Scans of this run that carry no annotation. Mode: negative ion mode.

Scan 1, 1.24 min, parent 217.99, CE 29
mass/charge: 120.75
rel. int.: 100.0

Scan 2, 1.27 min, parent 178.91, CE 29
mass/charge: 86.83; 88.82; 112.92; 118.86; 130.90; 134.60; 142.92; 148.87; 160.95; 163.01
rel. int.: 4.5; 11.3; 3.4; 13.0; 4.3; 100.0; 18.8; 2.6; 28.1; 4.5

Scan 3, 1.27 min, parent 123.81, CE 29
mass/charge: 61.60; 79.13; 79.73; 103.76; 104.85; 123.86
rel. int.: 100.0; 14.7; 56.1; 2.6; 6.1; 12.7

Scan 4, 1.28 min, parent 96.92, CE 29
mass/charge: 52.74; 96.66
rel. int.: 2.0; 100.0

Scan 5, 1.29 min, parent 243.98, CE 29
mass/charge: 79.82; 80.67; 95.73; 117.90; 118.82; 161.96; 163.86; 165.04; 181.93; 197.79; 225.92; 227.09
rel. int.: 3.0; 4.0; 45.4; 65.5; 5.3; 6.0; 56.9; 4.7; 5.7; 9.1; 100.0; 9.9

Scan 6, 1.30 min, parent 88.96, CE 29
mass/charge: 58.93; 88.68
rel. int.: 0.1; 100.0

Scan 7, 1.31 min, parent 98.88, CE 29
mass/charge: 54.61; 98.77
rel. int.: 3.6; 100.0

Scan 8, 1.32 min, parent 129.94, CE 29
mass/charge: 84.97; 129.98
rel. int.: 1.2; 100.0

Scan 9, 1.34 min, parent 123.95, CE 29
mass/charge: 61.69; 79.07; 79.73; 91.82; 92.74; 103.88; 104.92; 123.75
rel. int.: 100.0; 12.6; 61.0; 2.9; 3.1; 3.0; 5.6; 17.3

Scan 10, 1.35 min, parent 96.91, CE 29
mass/charge: 52.84; 96.70
rel. int.: 1.9; 100.0

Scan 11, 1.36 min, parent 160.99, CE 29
mass/charge: 58.78; 72.85; 84.87; 88.77; 96.86; 98.69; 100.88; 112.82; 114.86; 116.63; 117.84; 129.88; 130.95; 132.07; 132.75; 142.96; 160.97
rel. int.: 3.0; 3.9; 2.6; 5.4; 7.0; 4.0; 9.5; 8.7; 4.5; 100.0; 2.9; 10.0; 17.9; 2.1; 9.6; 6.3; 8.5

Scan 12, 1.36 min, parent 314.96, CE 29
mass/charge: 107.87; 109.00; 151.06; 151.99; 152.89; 153.92; 163.01; 164.94; 178.99; 180.85; 194.94; 206.97; 224.96
rel. int.: 4.8; 6.7; 6.3; 28.8; 100.0; 3.2; 7.1; 14.3; 2.9; 2.8; 3.9; 3.2; 7.7

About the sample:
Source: Nicotiana tabacum
Method: LC-MS negative ion mode, Thermo LTQ
Strain: White Burley
Material: leaf
Dataset: M-CMV infected Nicotiana tabacum
Accession: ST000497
